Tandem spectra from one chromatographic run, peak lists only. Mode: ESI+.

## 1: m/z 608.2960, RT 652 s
# peak_mz	int
590.411	590
586.297	410
571.401	337
526.236	590
484.208	398
448.833	361
297.128	361
209.146	615
177.109	337
105.071	1000

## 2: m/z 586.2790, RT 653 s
# peak_mz	int
586.287	1000
556.804	333
500.325	341
436.244	460
364.365	302
294.351	484
177.117	524
133.088	428
117.076	357
105.066	700

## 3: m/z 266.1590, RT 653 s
# peak_mz	int
251.166	504
223.141	491
209.119	1000
196.109	602
195.101	877
194.098	511
182.114	612
157.098	323
98.986	759
80.978	336

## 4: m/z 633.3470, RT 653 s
# peak_mz	int
633.338	364
606.346	336
600.326	618
592.359	255
573.391	327
493.393	654
261.039	309
105.078	318
105.068	1000
79.055	236

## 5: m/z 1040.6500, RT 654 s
# peak_mz	int
1024.602	1000
1023.626	738
1023.596	753
1005.247	348
919.526	368
567.349	396
438.296	375
397.240	410
309.193	341
177.110	640

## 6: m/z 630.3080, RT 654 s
# peak_mz	int
627.839	493
609.407	827
608.302	1000
600.326	453
393.335	453
385.179	467
376.186	427
373.215	627
365.279	507
147.084	667

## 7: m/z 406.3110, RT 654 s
# peak_mz	int
368.228	639
365.236	508
365.199	1000
346.322	820
344.062	524
222.188	508
222.180	623
185.144	590
179.075	492
149.096	639

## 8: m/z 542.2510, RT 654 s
# peak_mz	int
484.445	170
463.414	124
460.213	144
420.175	96
385.171	215
379.162	1000
369.314	91
217.094	91
208.092	91
91.057	84

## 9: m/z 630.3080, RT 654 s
# peak_mz	int
608.301	1000
600.346	233
594.512	313
385.176	399
305.245	287
269.144	233
262.100	680
177.127	353
105.072	358
105.067	260

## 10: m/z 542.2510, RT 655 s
# peak_mz	int
501.336	177
456.404	174
442.800	102
420.192	100
397.167	105
385.226	100
385.173	219
379.183	254
379.162	1000
332.247	107

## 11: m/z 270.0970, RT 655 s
# peak_mz	int
216.190	731
201.123	582
199.137	552
186.131	463
185.127	642
184.071	746
173.122	942
172.114	522
171.112	567
171.100	1000

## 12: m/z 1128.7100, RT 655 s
# peak_mz	int
1111.656	1000
1111.468	635
1044.886	311
1030.334	284
1025.671	446
756.666	378
707.694	973
434.159	338
432.254	460
133.088	554

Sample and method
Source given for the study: cover crops
Preparation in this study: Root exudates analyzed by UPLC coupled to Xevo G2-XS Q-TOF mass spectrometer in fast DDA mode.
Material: root exudate
Title: CoverCrop RootExudates LCMS/MS DDA
Repository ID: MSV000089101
